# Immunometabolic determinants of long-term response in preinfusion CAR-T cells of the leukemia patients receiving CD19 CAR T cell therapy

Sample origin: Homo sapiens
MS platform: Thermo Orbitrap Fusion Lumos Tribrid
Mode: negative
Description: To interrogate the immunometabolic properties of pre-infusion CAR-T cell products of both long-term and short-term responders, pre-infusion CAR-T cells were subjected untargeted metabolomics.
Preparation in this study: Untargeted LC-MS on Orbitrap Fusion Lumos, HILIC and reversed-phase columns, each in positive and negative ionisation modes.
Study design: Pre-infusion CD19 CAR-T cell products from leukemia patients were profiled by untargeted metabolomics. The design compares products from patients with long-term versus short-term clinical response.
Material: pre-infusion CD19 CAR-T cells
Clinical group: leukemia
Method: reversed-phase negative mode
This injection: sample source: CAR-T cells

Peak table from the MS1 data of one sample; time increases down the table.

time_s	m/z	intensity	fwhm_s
671	751.019	6.4e4	6
671	559.003	6.2e4	9
671	379.021	5.9e4	6
671	552.993	5.9e4	14
671	757.049	5.8e4	6
671	464.981	5.8e4	10
671	725.044	5.8e4	23
671	621.000	5.5e4	12
671	202.992	5.3e4	21
671	312.837	5.3e4	15
671	491.034	5.2e4	18
671	425.024	5.1e4	29
671	344.981	5.1e4	7
671	198.984	5.0e4	19
671	571.023	5.0e4	11
671	521.025	4.8e4	19
671	466.978	4.7e4	6
671	691.019	4.7e4	5
671	675.009	4.7e4	3
671	679.022	1.1e5	10
671	701.024	6.9e4	10
671	428.981	5.4e4	34
672	254.988	5.4e4	18
673	118.927	9.2e4	11
673	201.073	5.9e4	6
673	739.023	4.9e4	5
676	118.927	8.8e4	3
676	657.021	5.0e4	11
676	221.004	4.5e4	11
677	202.475	2.9e5	3
677	202.042	1.6e5	4
678	202.052	2.5e5	9
678	118.927	6.7e4	5
679	202.055	3.1e5	13
679	202.472	2.3e5	5
679	808.313	1.7e5	17
679	627.030	4.9e4	7
684	698.912	7.3e4	12
684	751.021	6.3e4	5
684	595.411	5.0e4	15
